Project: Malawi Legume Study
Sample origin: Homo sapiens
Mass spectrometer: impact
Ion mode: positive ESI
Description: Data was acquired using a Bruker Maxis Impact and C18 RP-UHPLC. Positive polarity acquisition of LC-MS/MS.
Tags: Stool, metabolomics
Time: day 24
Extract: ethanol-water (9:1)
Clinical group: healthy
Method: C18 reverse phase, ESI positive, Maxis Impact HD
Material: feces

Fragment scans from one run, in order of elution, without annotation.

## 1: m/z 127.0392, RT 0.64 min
strong (>30%): 84.960 127.039
medium (5-30%): 82.067 84.045 85.038 98.986 114.024 117.953 120.978
weak (<5%): 102.969

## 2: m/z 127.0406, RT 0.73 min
strong (>30%): 84.960 127.039
medium (5-30%): 81.031 100.991 102.016 108.042 120.979

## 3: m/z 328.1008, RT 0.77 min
strong (>30%): 328.099
medium (5-30%): 152.103 170.943 213.125 237.038 263.028 268.083 282.002 294.144 326.207

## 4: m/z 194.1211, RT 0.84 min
strong (>30%): 135.044 194.117
medium (5-30%): 120.046 131.025 138.066 154.969 158.999 170.965 174.996 185.102

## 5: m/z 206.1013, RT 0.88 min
strong (>30%): 146.060 188.071
medium (5-30%): 118.065 143.074 144.083 159.093 189.072
weak (<5%): 132.081 133.082 147.062

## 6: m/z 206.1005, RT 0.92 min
strong (>30%): 188.071
medium (5-30%): 118.065 132.081 144.080 146.060 159.093 189.075
weak (<5%): 142.066 170.063

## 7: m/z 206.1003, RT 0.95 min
strong (>30%): 188.071
medium (5-30%): 118.064 132.081 144.081 146.059 189.074
weak (<5%): 159.090 170.060

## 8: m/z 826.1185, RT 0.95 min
strong (>30%): 205.099 622.032
medium (5-30%): 146.061 188.073 206.101 540.004 540.999 621.953 623.032 644.006

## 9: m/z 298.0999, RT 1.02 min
strong (>30%): 136.061
medium (5-30%): 87.928 123.116 145.121 222.251 228.897 273.926 279.221 279.785 283.168

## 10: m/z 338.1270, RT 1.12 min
strong (>30%): 130.065
medium (5-30%): 131.069 176.071
weak (<5%): 95.061 145.048 176.050 225.955 268.061 291.250 314.127

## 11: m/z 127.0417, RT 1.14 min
strong (>30%): 127.039
medium (5-30%): 84.956 102.967

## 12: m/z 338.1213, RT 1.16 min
strong (>30%): 130.065
medium (5-30%): 131.068 140.053 147.075 209.863 246.753 310.910 319.948
weak (<5%): 177.004 254.895

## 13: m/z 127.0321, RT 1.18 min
strong (>30%): 84.958
medium (5-30%): 80.051 85.082 99.042 102.952 102.972 102.991 109.026 110.063 114.045

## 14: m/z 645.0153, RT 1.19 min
strong (>30%): 211.998 246.986 291.144 339.214 377.430 466.070 482.517 513.165 516.831 645.008

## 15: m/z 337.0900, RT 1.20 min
strong (>30%): 130.065
medium (5-30%): 130.044 157.047 201.001 224.080 246.024 253.974 267.965 286.015 323.191

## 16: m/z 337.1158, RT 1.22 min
strong (>30%): 130.064
medium (5-30%): 145.017 187.069 205.095 259.115 285.064 287.276 311.000 321.136 331.211

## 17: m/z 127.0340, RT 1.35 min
strong (>30%): 84.958
medium (5-30%): 82.066 98.981 102.968 109.073 115.962 120.955 120.978

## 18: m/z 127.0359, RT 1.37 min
strong (>30%): 84.959 127.040
medium (5-30%): 80.993 100.021 109.033
weak (<5%): 96.016

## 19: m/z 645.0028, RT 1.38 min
strong (>30%): 165.988 255.013 283.087 408.709 427.465 431.058 470.357 477.511 532.379 575.256

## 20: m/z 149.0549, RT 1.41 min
strong (>30%): 99.002 118.061 121.077 122.019 127.027 131.991 132.102 134.061

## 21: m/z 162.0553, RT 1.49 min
strong (>30%): 162.057
medium (5-30%): 105.028 116.055 124.990 134.058 138.005 143.042 149.004 151.038
weak (<5%): 102.973

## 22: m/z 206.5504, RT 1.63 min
strong (>30%): 162.055
medium (5-30%): 144.044 188.076 190.051
weak (<5%): 102.971 148.042 174.978

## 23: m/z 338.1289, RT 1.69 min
strong (>30%): 130.065
medium (5-30%): 131.068 320.115
weak (<5%): 263.901 281.075 285.990 319.390 321.118 332.123

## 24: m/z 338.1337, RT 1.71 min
strong (>30%): 130.065
medium (5-30%): 131.068 133.067 176.072 176.094 258.113 264.873 314.138
weak (<5%): 81.033 291.098

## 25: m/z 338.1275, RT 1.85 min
strong (>30%): 130.067
medium (5-30%): 176.072 177.071 181.015 200.032 250.037 270.006 320.111 325.919 336.160

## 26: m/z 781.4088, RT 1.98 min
strong (>30%): 187.108 781.408
medium (5-30%): 141.104 199.111 204.082 355.191 367.196 398.848 553.309 690.286

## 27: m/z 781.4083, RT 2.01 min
strong (>30%): 781.409
medium (5-30%): 171.111 187.108 199.110 355.196 367.195 455.516 553.261 553.299 741.924

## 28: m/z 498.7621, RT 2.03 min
strong (>30%): 131.083 419.726 420.224
medium (5-30%): 140.067 159.080 213.117 332.182 420.724 421.225 498.761

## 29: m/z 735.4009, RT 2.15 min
strong (>30%): 371.194 735.410
medium (5-30%): 141.102 169.096 266.150 267.155 274.145 372.196 373.202 454.094

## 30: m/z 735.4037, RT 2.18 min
strong (>30%): 371.191 735.400
medium (5-30%): 169.093 177.056 267.149 274.147 296.155 577.494 664.377 726.272

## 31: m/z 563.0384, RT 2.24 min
strong (>30%): 293.014
medium (5-30%): 294.014 295.009
weak (<5%): 271.032 311.025 334.043 363.009 487.285

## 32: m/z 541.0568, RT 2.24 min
strong (>30%): 156.009 271.033
medium (5-30%): 108.043 157.016 218.050 272.036 273.031 273.122 469.410
weak (<5%): 116.029

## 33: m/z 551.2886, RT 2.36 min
strong (>30%): 551.287
medium (5-30%): 171.150 352.106 361.255 363.003 399.050 501.175 512.007 525.232 549.219

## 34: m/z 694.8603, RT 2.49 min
strong (>30%): 314.171
medium (5-30%): 83.022 85.027 315.177 510.665 575.190 580.850 586.799 614.851 646.627

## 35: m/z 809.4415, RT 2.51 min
strong (>30%): 809.444
medium (5-30%): 169.097 171.113 199.108 215.137 216.145 286.177 367.197 383.236 581.334

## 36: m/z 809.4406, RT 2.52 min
strong (>30%): 215.141 809.442
medium (5-30%): 141.101 182.104 199.114 229.118 313.187 367.199 383.216 581.332

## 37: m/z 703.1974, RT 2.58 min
strong (>30%): 162.054 190.050 703.196
medium (5-30%): 191.054 208.064 334.094 375.022 498.663 644.019 698.035

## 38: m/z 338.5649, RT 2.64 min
strong (>30%): 125.049 130.997 145.026 170.869 173.115 239.160 275.980 293.062 303.052 327.061

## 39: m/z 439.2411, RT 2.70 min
strong (>30%): 147.045 204.101 275.175 292.202 439.245
medium (5-30%): 148.047 205.106 221.129 276.175 293.208

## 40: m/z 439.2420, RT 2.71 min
strong (>30%): 147.044 204.103 292.203 439.243
medium (5-30%): 148.047 201.056 274.195 275.175 293.207 323.095

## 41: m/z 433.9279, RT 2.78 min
strong (>30%): 147.044 204.101 292.202
medium (5-30%): 116.068 119.050 203.117 221.129 274.195 275.174 363.238

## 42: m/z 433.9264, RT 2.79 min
strong (>30%): 147.044 204.102 292.205
medium (5-30%): 119.048 156.078 183.152 221.127 275.171 396.235 433.929

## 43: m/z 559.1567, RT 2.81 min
strong (>30%): 162.056 190.048
medium (5-30%): 109.028 163.056 207.876 208.061 282.030 334.093 524.894 559.154

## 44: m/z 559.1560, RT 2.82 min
strong (>30%): 162.056 190.052 208.061 334.093 556.626 559.153
medium (5-30%): 177.055 209.065 316.079 353.122

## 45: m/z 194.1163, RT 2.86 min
strong (>30%): 194.120
medium (5-30%): 115.039 135.041 142.975 161.056 172.075
weak (<5%): 191.024 191.122

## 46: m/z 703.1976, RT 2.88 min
strong (>30%): 162.056 190.052 316.085 703.201
medium (5-30%): 163.057 174.055 334.089 519.597 644.022 667.180

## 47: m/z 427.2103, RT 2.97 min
strong (>30%): 303.136 427.206
medium (5-30%): 139.063 241.135 301.156 304.141 313.840 325.066 346.980 357.206

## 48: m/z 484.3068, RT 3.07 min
strong (>30%): 484.300
medium (5-30%): 110.072 141.106 222.160 312.202 391.236 420.998 438.295 451.539 482.291

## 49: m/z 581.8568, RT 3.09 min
strong (>30%): 581.851
medium (5-30%): 177.057 215.142 224.103 409.253 518.199 525.309 529.284 532.198 540.965

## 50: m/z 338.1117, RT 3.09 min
strong (>30%): 177.057 336.219 338.109
medium (5-30%): 91.053 100.043 130.064 133.101 264.077 282.177 333.219

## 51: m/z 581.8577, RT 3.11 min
strong (>30%): 140.069 581.850
medium (5-30%): 215.142 219.127 312.195 409.256 426.274 506.486 544.331 579.649

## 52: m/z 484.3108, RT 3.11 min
strong (>30%): 484.308
medium (5-30%): 110.070 118.085 120.074 287.110 353.092 353.995 433.119 438.301 482.295

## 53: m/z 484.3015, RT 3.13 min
strong (>30%): 484.302
medium (5-30%): 110.071 156.078 336.998 438.301 482.298
weak (<5%): 177.053 327.031 481.210 482.199

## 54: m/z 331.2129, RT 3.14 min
strong (>30%): 149.064 331.209
medium (5-30%): 116.065 125.055 227.082 277.056 307.908 313.259 321.084 329.181

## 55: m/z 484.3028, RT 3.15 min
strong (>30%): 484.304
medium (5-30%): 86.095 110.069 156.076 169.137 466.292 482.287
weak (<5%): 413.311 440.310 449.462

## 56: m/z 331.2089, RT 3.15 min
strong (>30%): 331.211
medium (5-30%): 149.062 169.119 207.019 230.026 231.050 251.066 290.895 308.118 329.189

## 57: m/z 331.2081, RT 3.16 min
strong (>30%): 331.209
medium (5-30%): 105.035 149.061 178.984 226.088 242.110 257.074 265.934 308.065 329.191

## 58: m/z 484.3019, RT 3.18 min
strong (>30%): 484.302
medium (5-30%): 110.070 438.298
weak (<5%): 115.085 156.074 303.051 420.282 458.729 467.296 482.286

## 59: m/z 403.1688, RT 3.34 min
strong (>30%): 167.018 207.067 269.128 275.923 305.057 333.138 339.237 360.749 361.051 375.952

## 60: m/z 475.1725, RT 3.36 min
strong (>30%): 299.137 475.178
medium (5-30%): 210.082 241.127 260.218 271.150 272.147 291.948 293.215 300.142

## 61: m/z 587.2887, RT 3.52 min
strong (>30%): 343.168 587.281
medium (5-30%): 131.048 152.002 196.096 344.170 403.031 465.222 530.709 585.231

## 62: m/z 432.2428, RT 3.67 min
strong (>30%): 432.243
medium (5-30%): 240.107 286.118 293.217 304.122 368.232 414.229 430.224
weak (<5%): 194.112 258.116

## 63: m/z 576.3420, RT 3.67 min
strong (>30%): 576.339
medium (5-30%): 84.081 121.098 129.101 150.091 173.091 384.309 493.094 532.182 549.361

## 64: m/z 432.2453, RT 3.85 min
strong (>30%): 432.241
medium (5-30%): 240.105 241.106 258.119 286.108 293.215 304.123 396.216 414.229 430.223

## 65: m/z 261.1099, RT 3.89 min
strong (>30%): 261.109
medium (5-30%): 74.937 141.121 181.010 193.230 206.041 228.980 233.964 237.018 252.044

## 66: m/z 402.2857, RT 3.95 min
strong (>30%): 402.283
medium (5-30%): 85.029 163.150 178.128 222.968 225.151 339.226 347.087 359.129 400.269

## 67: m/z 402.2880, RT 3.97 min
strong (>30%): 402.287
medium (5-30%): 85.028 121.101 155.141 197.948 292.115 323.908 325.203 328.095 362.140

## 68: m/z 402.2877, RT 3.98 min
strong (>30%): 402.284
medium (5-30%): 144.102 163.150 164.153 181.159 200.130 241.177 271.152 305.228 351.181

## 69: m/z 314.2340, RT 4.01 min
strong (>30%): 85.032 149.060 314.238
medium (5-30%): 144.107 148.904 150.072 195.136 255.157 261.097 272.108

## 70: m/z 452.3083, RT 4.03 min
strong (>30%): 452.310
medium (5-30%): 121.104 156.077 180.935 237.079 330.144 330.968 355.184 390.767 450.283

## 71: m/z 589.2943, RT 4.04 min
strong (>30%): 343.167 464.219 589.302
medium (5-30%): 333.181 343.119 344.170 347.196 465.219 466.235 587.294

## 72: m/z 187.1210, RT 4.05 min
strong (>30%): 187.124
medium (5-30%): 100.997 163.116 163.940 169.126 173.966 176.999 181.955
weak (<5%): 114.967 151.967

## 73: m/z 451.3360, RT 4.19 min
strong (>30%): 107.080 110.067 139.109 154.097 391.296 392.296 395.998 397.318 406.318 432.305

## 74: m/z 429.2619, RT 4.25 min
strong (>30%): 429.265
medium (5-30%): 86.096 131.008 173.008 287.041 293.214 353.253 392.201 414.292 426.738

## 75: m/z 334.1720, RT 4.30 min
strong (>30%): 149.063 157.979 181.048 237.147 245.036 246.161 262.146 271.028 283.148 307.247

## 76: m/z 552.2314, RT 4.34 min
strong (>30%): 413.235 493.193 512.211 529.212 530.212
medium (5-30%): 395.228 414.241 431.249 511.204 531.219

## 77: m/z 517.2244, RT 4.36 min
strong (>30%): 142.939 517.220
medium (5-30%): 162.113 165.057 226.926 302.118 385.130 412.752 458.197 482.206

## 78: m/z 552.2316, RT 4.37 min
strong (>30%): 413.238 511.202 529.217
medium (5-30%): 395.224 414.242 431.244 493.198 512.212 530.214 531.219

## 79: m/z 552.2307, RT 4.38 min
strong (>30%): 413.236 529.215
medium (5-30%): 395.229 396.230 431.250 493.193 494.200 511.204 530.214 547.219

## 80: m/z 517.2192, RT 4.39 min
strong (>30%): 142.940
medium (5-30%): 97.077 104.044 111.053 145.082 160.953 177.053 369.215 493.258 517.222

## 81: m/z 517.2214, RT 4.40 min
strong (>30%): 142.937 517.216
medium (5-30%): 142.899 357.281 393.096 417.051 445.668 489.885 501.213 515.372

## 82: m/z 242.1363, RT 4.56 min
strong (>30%): 224.125 233.131 242.137
medium (5-30%): 144.096 152.083 176.082 191.104 199.107 209.085 215.123

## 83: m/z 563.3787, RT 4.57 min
strong (>30%): 563.379
weak (<5%): 142.937 174.145 334.926 447.253 465.269 499.731 523.232 533.264 561.355

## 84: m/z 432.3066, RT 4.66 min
strong (>30%): 136.063
medium (5-30%): 136.027 137.048 139.051 279.232 381.318 382.320 414.283 415.266 430.315

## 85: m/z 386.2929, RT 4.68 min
strong (>30%): 386.296
medium (5-30%): 85.027 95.082 165.168 183.169 209.137 285.123 334.983 354.202 384.283

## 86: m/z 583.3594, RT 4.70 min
strong (>30%): 297.127
medium (5-30%): 86.094 154.025 292.913 298.133 353.056 381.969 462.194 511.976 583.364

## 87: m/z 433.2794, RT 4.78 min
strong (>30%): 137.047 415.274 433.281
medium (5-30%): 121.099 138.052 343.130 348.058 381.932 416.277 431.289

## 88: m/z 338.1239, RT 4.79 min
strong (>30%): 95.086 141.994 211.023 254.918 283.996 291.961 313.209 316.028 322.777 325.039

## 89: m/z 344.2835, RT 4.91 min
strong (>30%): 85.029 344.280
medium (5-30%): 205.023 227.082 240.237 257.019 325.258 332.246 333.078 342.281

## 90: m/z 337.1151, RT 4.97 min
strong (>30%): 124.070 147.988 183.021 187.140 193.846 242.061 245.228 269.135 302.130 305.942

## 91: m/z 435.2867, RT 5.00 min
strong (>30%): 121.038 435.291
medium (5-30%): 118.074 138.088 139.052 201.014 208.067 232.964 268.972 295.177

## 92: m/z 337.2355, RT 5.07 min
strong (>30%): 337.236
medium (5-30%): 107.086 111.119 127.016 165.075 201.063 222.946 294.113 318.127 335.226

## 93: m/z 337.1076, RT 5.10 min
strong (>30%): 337.104
weak (<5%): 145.100 201.008 207.101 210.901 217.079 256.162 288.140 309.990 312.943

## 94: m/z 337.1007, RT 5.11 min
strong (>30%): 337.104
medium (5-30%): 88.036
weak (<5%): 99.994 115.073 122.027 125.017 157.016 168.011 191.128 255.207

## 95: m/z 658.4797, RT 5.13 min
strong (>30%): 117.090 175.133 233.169
medium (5-30%): 207.108 227.223 253.085 320.127 337.104 407.308 527.081

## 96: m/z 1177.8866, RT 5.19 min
strong (>30%): 357.280 785.594
medium (5-30%): 358.284 375.291 786.597
weak (<5%): 359.286 376.295 787.600

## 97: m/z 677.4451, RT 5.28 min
strong (>30%): 677.452
medium (5-30%): 237.117 260.202 315.085 342.987 427.403 501.362 511.052 634.243 675.108

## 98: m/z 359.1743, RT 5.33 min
strong (>30%): 359.176
medium (5-30%): 105.039 132.036 152.992 175.147 240.018 258.118 328.747 337.201 340.104

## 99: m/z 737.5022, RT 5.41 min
strong (>30%): 737.504
weak (<5%): 168.863 184.070 294.826 323.066 429.688 446.939 672.269 690.144 734.557

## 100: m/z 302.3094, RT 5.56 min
strong (>30%): 282.281
medium (5-30%): 82.072 93.068 252.268 258.875 283.284 284.298 292.143 300.296 302.305

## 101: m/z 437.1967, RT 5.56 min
strong (>30%): 437.193
medium (5-30%): 213.007 273.005 300.260 303.063 398.738 399.056 401.356 433.425 435.281

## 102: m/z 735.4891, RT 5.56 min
strong (>30%): 735.483
medium (5-30%): 176.041 184.075 277.926 335.878 376.668 600.898 631.584 674.481 676.826

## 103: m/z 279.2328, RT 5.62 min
strong (>30%): 95.085 109.101 279.237
medium (5-30%): 81.069 82.074 110.102 121.103 123.118 137.134 138.140

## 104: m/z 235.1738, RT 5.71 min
strong (>30%): 235.172
medium (5-30%): 85.030 102.973 109.100 117.998 143.998 149.014 173.018 179.107 203.975

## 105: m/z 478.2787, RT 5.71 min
strong (>30%): 337.276 338.282 460.280
medium (5-30%): 141.132 155.010 216.066 263.234 306.275 417.245 418.241

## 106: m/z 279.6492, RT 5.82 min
strong (>30%): 104.105 106.130 131.004 149.012 184.074 216.981 228.983 240.099
medium (5-30%): 81.072 86.099

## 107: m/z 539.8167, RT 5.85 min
strong (>30%): 104.108 483.249 539.820
medium (5-30%): 86.095 146.983 172.953 184.072 242.285 337.276 484.251

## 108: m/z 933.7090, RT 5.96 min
strong (>30%): 337.206 355.218 635.457 636.462
medium (5-30%): 319.197 338.211 343.223 356.221 373.226 637.459

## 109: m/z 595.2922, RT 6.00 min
strong (>30%): 595.293
medium (5-30%): 242.286 263.237 313.277 337.276 415.223 416.223 433.227 515.452 583.585

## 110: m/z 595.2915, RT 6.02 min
strong (>30%): 595.286
medium (5-30%): 149.062 283.012 313.268 415.225 433.234 467.250 498.273 506.801 592.309

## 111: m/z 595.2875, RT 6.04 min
strong (>30%): 595.290
medium (5-30%): 191.029 203.060 265.021 313.276 337.287 341.243 344.175 476.960 517.550

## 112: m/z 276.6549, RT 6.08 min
strong (>30%): 149.025
medium (5-30%): 148.989 176.044 190.958 212.961 215.141 229.984 249.227 253.881 274.012

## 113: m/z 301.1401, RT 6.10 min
strong (>30%): 95.090 106.050 159.058 174.044 194.912 194.977 242.290 253.135 276.981 283.260

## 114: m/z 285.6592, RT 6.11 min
strong (>30%): 95.086 123.047 131.001 149.014 149.135 228.977 250.139 263.912 275.159 277.158

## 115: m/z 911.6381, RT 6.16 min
strong (>30%): 911.634
medium (5-30%): 104.109 440.666 459.257 482.760 503.324 518.312 595.268 867.128 907.662

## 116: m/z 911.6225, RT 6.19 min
strong (>30%): 911.634
medium (5-30%): 165.054 184.076 409.166 443.364 453.787 465.107 518.224 567.639 810.934

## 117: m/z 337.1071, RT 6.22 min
strong (>30%): 337.106
medium (5-30%): 83.086
weak (<5%): 145.935 160.127 218.085 239.124 277.148 295.696 301.141 321.257

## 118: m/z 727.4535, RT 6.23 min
strong (>30%): 727.460
medium (5-30%): 215.142 294.250 386.241 614.639 645.383 649.958 665.239 707.362 724.523
